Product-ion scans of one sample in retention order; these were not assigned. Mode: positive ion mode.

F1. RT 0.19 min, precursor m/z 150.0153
{146.030, 135}  {130.019, 63}  {129.022, 115}  {128.021, 741}  {124.018, 36}  {123.014, 194}  {118.034, 66}  {110.010, 343}  {107.002, 73}  {106.006, 74}  {105.004, 917}  {101.026, 32}  {100.026, 191}  {98.985, 52}  {97.991, 67}  {96.990, 349}  {88.992, 50}  {87.996, 80}  {86.994, 999}  {82.015, 174}  {68.985, 274}  {66.022, 48}

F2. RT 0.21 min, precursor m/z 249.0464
{216.123, 135}  {173.031, 377}  {161.031, 493}  {160.098, 153}  {159.015, 138}  {155.020, 282}  {149.028, 169}  {147.014, 999}  {145.034, 155}  {144.018, 111}  {143.020, 569}  {137.031, 187}  {132.024, 112}  {131.020, 432}  {129.004, 965}  {123.006, 169}  {121.019, 121}  {119.020, 671}  {113.010, 298}  {111.004, 171}  {102.011, 172}  {101.009, 620}

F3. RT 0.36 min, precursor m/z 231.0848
{229.156, 889}  {170.081, 51}  {158.083, 46}  {143.089, 111}  {142.087, 999}  {124.076, 49}  {116.071, 50}  {114.091, 60}  {114.056, 92}  {97.030, 106}  {96.083, 91}  {70.068, 192}

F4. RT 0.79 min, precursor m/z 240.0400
{206.983, 41}  {158.996, 63}  {158.054, 94}  {157.051, 999}  {157.016, 75}  {146.007, 39}  {144.980, 41}  {143.009, 95}  {140.987, 59}  {139.003, 239}  {134.008, 57}  {133.050, 398}  {130.021, 43}  {129.018, 368}  {124.993, 56}  {120.009, 122}  {115.040, 420}  {111.007, 256}  {101.997, 33}  {92.993, 61}  {87.011, 48}  {68.999, 60}

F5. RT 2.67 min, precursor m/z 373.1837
{373.182, 999}  {371.164, 41}  {203.053, 298}  {201.038, 82}  {193.123, 104}

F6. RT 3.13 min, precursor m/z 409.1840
{409.184, 999}

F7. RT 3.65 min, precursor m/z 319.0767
{310.023, 58}  {309.029, 284}  {303.017, 62}  {297.028, 172}  {292.023, 82}  {291.018, 200}  {285.031, 107}  {279.020, 299}  {273.008, 89}  {267.017, 156}  {261.007, 119}  {259.022, 65}  {249.007, 77}  {244.050, 52}  {220.040, 53}  {217.036, 56}  {214.039, 50}  {181.014, 56}  {179.002, 68}  {108.055, 109}  {107.051, 999}  {98.977, 50}

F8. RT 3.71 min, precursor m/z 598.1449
{489.066, 101}  {461.129, 76}  {456.101, 145}  {455.095, 999}  {438.090, 61}  {437.085, 478}  {431.129, 80}  {429.054, 56}  {419.110, 69}  {419.074, 83}  {407.111, 61}  {405.053, 89}  {395.114, 76}  {387.041, 98}  {369.030, 71}  {365.103, 66}  {365.063, 93}  {335.055, 112}  {329.102, 66}  {313.071, 95}  {275.094, 54}  {107.050, 123}

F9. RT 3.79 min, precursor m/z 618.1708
{604.170, 104}  {603.169, 463}  {585.159, 191}  {558.016, 330}  {540.007, 999}  {531.147, 104}  {517.101, 150}  {513.138, 89}  {501.138, 211}  {483.126, 89}  {477.989, 318}  {475.994, 197}  {457.081, 85}  {455.989, 164}  {445.082, 129}  {415.972, 115}  {415.072, 147}  {413.978, 117}  {393.970, 176}  {385.062, 81}  {331.953, 80}  {107.051, 88}

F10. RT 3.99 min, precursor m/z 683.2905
{504.233, 123}  {503.228, 343}  {485.216, 182}  {457.223, 261}  {439.213, 249}  {425.195, 135}  {411.216, 94}  {407.190, 120}  {383.185, 286}  {365.176, 137}  {355.189, 147}  {337.181, 193}  {271.132, 90}  {245.118, 92}  {225.113, 191}  {205.051, 121}  {175.113, 143}  {175.076, 315}  {162.063, 101}  {161.061, 999}  {151.078, 91}  {95.051, 151}

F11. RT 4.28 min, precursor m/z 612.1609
{503.085, 123}  {495.129, 45}  {485.076, 58}  {470.114, 173}  {469.112, 999}  {452.108, 106}  {451.100, 513}  {443.065, 83}  {433.090, 68}  {431.064, 94}  {419.066, 100}  {413.055, 88}  {402.057, 40}  {401.055, 207}  {395.049, 41}  {383.045, 109}  {379.080, 85}  {365.031, 56}  {351.087, 49}  {349.069, 118}  {327.087, 117}  {297.077, 39}

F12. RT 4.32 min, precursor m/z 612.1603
{541.174, 43}  {511.159, 63}  {493.150, 63}  {475.142, 66}  {469.104, 64}  {463.140, 69}  {457.151, 45}  {445.154, 85}  {445.130, 79}  {439.137, 48}  {433.130, 77}  {421.130, 67}  {409.126, 139}  {397.129, 107}  {391.116, 60}  {367.116, 87}  {355.117, 43}  {343.121, 64}  {286.080, 177}  {285.076, 999}  {122.067, 44}  {121.066, 679}

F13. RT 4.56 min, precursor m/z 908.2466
{667.151, 22}  {651.151, 36}  {650.148, 122}  {649.144, 341}  {632.137, 24}  {631.135, 43}  {615.168, 35}  {595.193, 13}  {594.192, 28}  {593.188, 142}  {485.073, 13}  {447.132, 16}  {401.054, 20}  {377.057, 18}  {359.046, 23}  {341.031, 11}  {287.084, 30}  {286.080, 173}  {285.076, 999}

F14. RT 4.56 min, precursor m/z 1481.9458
{595.192, 50}  {594.192, 244}  {593.188, 799}  {447.129, 25}  {287.086, 25}  {286.080, 153}  {285.077, 999}

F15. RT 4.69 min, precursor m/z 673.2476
{673.246, 999}  {511.194, 19}  {226.119, 20}

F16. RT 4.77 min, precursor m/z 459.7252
{459.724, 999}  {446.733, 50}  {446.228, 95}  {445.726, 180}  {410.708, 35}  {410.209, 53}  {397.198, 33}  {396.186, 30}  {389.689, 29}  {361.175, 39}  {360.673, 83}  {354.664, 30}  {354.164, 58}  {353.668, 69}  {332.145, 32}  {315.667, 39}  {312.150, 33}  {304.136, 75}

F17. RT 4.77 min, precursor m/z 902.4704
{902.473, 999}  {459.719, 17}

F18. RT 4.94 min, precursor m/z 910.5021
{910.502, 999}  {892.498, 49}  {883.500, 44}  {882.507, 82}  {812.437, 92}  {811.432, 121}  {698.351, 121}  {652.391, 46}  {651.387, 211}  {650.386, 600}  {622.394, 84}  {599.286, 49}  {553.330, 54}  {552.326, 101}  {551.319, 292}  {523.317, 71}  {438.233, 227}  {420.225, 53}  {410.237, 78}  {339.167, 81}  {261.124, 100}  {252.134, 41}

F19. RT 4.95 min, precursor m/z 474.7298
{474.729, 999}  {466.731, 78}  {466.223, 210}  {465.726, 383}  {460.728, 190}  {460.221, 47}  {459.724, 148}  {452.743, 46}  {451.728, 161}  {412.202, 51}  {411.702, 63}  {411.199, 64}  {402.689, 58}  {395.188, 58}  {367.687, 60}  {358.177, 51}  {354.656, 70}  {345.651, 63}  {305.122, 91}  {297.122, 44}

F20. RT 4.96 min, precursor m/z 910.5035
{910.504, 999}  {892.499, 44}  {883.514, 51}  {882.509, 126}  {813.442, 48}  {812.442, 53}  {811.432, 131}  {783.432, 45}  {698.348, 147}  {651.389, 233}  {650.389, 588}  {622.396, 93}  {599.286, 46}  {552.319, 144}  {551.321, 299}  {439.240, 69}  {438.234, 236}  {420.228, 62}  {410.245, 43}  {339.168, 103}  {261.124, 136}  {233.129, 81}

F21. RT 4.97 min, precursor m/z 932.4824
{932.481, 999}  {474.735, 43}

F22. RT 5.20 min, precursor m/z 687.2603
{687.260, 999}  {622.017, 41}

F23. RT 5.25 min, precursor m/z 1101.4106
{665.279, 72}  {546.242, 69}  {545.237, 207}  {438.149, 124}  {437.145, 506}  {425.196, 68}  {420.138, 165}  {419.134, 849}  {401.125, 208}  {383.113, 267}  {371.111, 73}  {365.103, 74}  {353.102, 216}  {342.109, 93}  {341.102, 498}  {318.107, 158}  {317.103, 999}  {299.091, 259}  {287.093, 95}  {275.091, 119}  {235.061, 61}  {107.051, 99}

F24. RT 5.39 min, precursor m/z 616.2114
{558.016, 556}  {540.005, 999}  {477.991, 338}  {475.992, 397}  {455.985, 214}  {415.977, 181}  {413.982, 136}  {395.969, 144}  {393.966, 355}  {331.958, 138}  {149.014, 123}

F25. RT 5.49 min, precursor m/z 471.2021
{471.205, 89}  {427.208, 72}  {426.197, 181}  {425.195, 730}  {409.203, 81}  {407.183, 114}  {367.190, 105}  {339.199, 73}  {281.124, 65}  {213.090, 129}  {205.050, 179}  {201.093, 72}  {199.113, 64}  {187.077, 116}  {175.112, 66}  {175.076, 70}  {163.075, 65}  {162.063, 125}  {161.061, 999}  {133.065, 165}  {105.072, 134}  {95.015, 128}

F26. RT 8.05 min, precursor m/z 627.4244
{627.423, 999}  {625.032, 53}  {624.034, 355}  {542.011, 29}  {526.357, 69}  {525.357, 348}  {479.992, 33}  {477.994, 33}

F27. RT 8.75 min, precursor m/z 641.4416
{641.440, 999}  {540.369, 44}  {539.372, 131}

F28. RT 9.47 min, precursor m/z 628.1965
{625.043, 54}  {429.088, 98}  {372.105, 75}  {371.103, 221}  {361.029, 59}  {360.032, 133}  {359.031, 211}  {357.069, 206}  {356.073, 292}  {355.070, 999}  {341.018, 80}  {301.058, 117}  {300.064, 113}  {299.062, 452}  {297.082, 65}  {286.011, 82}  {285.010, 284}  {281.053, 173}  {267.000, 98}  {225.044, 235}  {224.063, 78}  {223.064, 436}

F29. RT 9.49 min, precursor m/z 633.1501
{633.149, 999}  {431.095, 29}  {373.100, 42}  {361.022, 51}  {360.023, 39}  {359.026, 39}  {357.068, 178}  {356.072, 104}  {355.069, 137}  {301.062, 62}  {300.063, 46}  {299.064, 76}  {287.008, 56}  {285.012, 73}  {283.054, 31}  {281.054, 49}  {227.039, 41}  {226.049, 30}  {225.052, 90}  {224.065, 64}  {223.064, 83}

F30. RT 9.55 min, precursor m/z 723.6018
{723.602, 999}  {579.523, 12}

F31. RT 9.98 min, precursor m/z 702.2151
{603.537, 79}  {429.090, 237}  {373.097, 116}  {371.101, 295}  {361.026, 122}  {360.032, 134}  {359.029, 318}  {357.070, 187}  {356.071, 315}  {355.071, 999}  {341.017, 103}  {301.062, 103}  {300.065, 112}  {299.062, 368}  {297.084, 91}  {285.009, 231}  {281.053, 124}  {225.045, 134}  {224.065, 77}  {223.065, 376}  {184.074, 232}  {167.057, 96}

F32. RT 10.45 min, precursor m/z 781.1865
{781.186, 999}  {577.510, 29}  {431.090, 31}  {430.091, 49}  {371.102, 46}  {361.030, 49}  {360.029, 58}  {359.031, 86}  {358.075, 30}  {357.063, 116}  {356.069, 100}  {355.071, 172}  {301.064, 33}  {300.068, 66}  {299.070, 70}  {287.010, 30}  {286.009, 44}  {281.055, 37}  {224.069, 42}  {223.058, 55}  {184.073, 257}  {149.047, 30}

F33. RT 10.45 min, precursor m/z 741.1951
{603.534, 196}  {429.088, 141}  {416.042, 180}  {415.040, 407}  {361.028, 139}  {360.030, 256}  {359.030, 465}  {356.065, 116}  {355.069, 215}  {344.977, 154}  {341.020, 120}  {301.063, 114}  {300.061, 279}  {299.062, 999}  {285.009, 137}  {281.053, 320}  {239.097, 226}  {225.043, 260}  {221.086, 110}  {167.058, 305}  {149.045, 487}  {147.066, 215}

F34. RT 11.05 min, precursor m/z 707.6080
{707.606, 999}  {705.595, 61}  {203.056, 52}  {190.902, 27}

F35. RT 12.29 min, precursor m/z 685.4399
{685.437, 999}  {683.454, 45}

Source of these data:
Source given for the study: food metagenome
Acquired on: maXis
Run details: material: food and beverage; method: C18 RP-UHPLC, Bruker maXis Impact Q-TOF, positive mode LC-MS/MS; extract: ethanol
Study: Global Foodomics dataset 3500
